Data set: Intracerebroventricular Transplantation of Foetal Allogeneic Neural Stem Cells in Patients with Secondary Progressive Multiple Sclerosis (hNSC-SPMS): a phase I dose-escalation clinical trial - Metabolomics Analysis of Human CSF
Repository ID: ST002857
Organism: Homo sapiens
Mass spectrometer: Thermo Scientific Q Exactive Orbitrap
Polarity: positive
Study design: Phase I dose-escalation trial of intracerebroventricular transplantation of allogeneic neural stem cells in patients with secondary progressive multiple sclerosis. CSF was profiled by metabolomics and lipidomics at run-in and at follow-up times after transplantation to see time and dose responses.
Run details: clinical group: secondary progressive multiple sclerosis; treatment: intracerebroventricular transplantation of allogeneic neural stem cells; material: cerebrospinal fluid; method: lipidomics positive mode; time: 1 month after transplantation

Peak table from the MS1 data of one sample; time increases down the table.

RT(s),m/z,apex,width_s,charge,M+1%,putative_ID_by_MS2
166,762.1798,3.3e5,13,1,67,
179,244.1393,8.9e5,115,1,13,
183,345.1246,3.0e5,35,1,32,
188,200.0595,5.6e5,50,-,-,
188,219.0905,3.9e5,47,1,19,
188,260.1171,3.0e5,53,1,11,
190,203.1129,1.4e6,44,1,5,
190,263.1704,8.2e5,47,-,-,
191,663.4537,3.6e5,8,1,44,C42H64O4P+
191,721.5069,2.8e5,9,1,51,
218,399.1778,3.6e5,104,1,22,
224,197.2013,7.8e5,100,-,-,C12H25N2+
225,284.2948,6.5e5,89,1,20,
228,256.2634,1.0e6,91,1,18,C16H34NO+
241,376.2118,1.9e6,89,-,-,Bisphenol A (2;3-dihydroxypropyl) glycidyl ether; C21H26O5 [M+NH4]+
256,377.1959,3.4e5,89,-,-,
258,209.1172,1.5e6,90,1,13,C12H17O3+
264,418.2587,6.3e5,96,1,26,C24H36NO5+
264,377.2152,4.5e5,90,-,-,
267,484.2695,7.7e5,85,-,-,C28H38NO6+
268,436.2694,8.6e5,89,-,-,
268,191.1066,4.2e5,94,-,-,
268,419.2428,3.7e5,85,-,-,
269,358.2013,1.7e6,99,-,-,C21H28NO4+
269,466.2590,3.8e5,87,-,-,C28H36NO5+
271,478.3165,5.4e5,94,-,-,
276,183.1857,5.9e5,94,1,13,C11H23N2+
277,359.2047,3.9e5,99,1,14,
281,155.1543,2.8e5,93,-,-,C9H19N2+
282,394.2224,2.4e6,89,1,24,C21H28O6 [M+NH4]+
286,203.1129,2.3e6,7,1,10,
286,263.1705,1.3e6,7,1,16,
286,200.0596,1.1e6,5,1,9,
286,244.1396,1.0e6,7,1,12,
286,219.0906,9.9e5,5,1,13,
286,132.1385,5.7e5,35,1,8,C7H18NO+
286,260.1172,5.5e5,5,1,12,
286,345.1248,5.2e5,5,1,35,
286,361.1023,3.9e5,5,-,-,
286,279.1482,3.9e5,5,1,13,
286,202.0925,3.7e5,48,-,-,
287,184.0821,1.5e6,7,1,3,
287,199.0015,9.5e5,7,1,6,
287,139.9880,4.3e5,7,-,-,
287,199.9994,4.1e5,7,-,-,
287,218.0325,4.0e5,7,-,-,
287,159.0191,3.4e5,7,-,-,
287,219.0304,3.1e5,7,-,-,
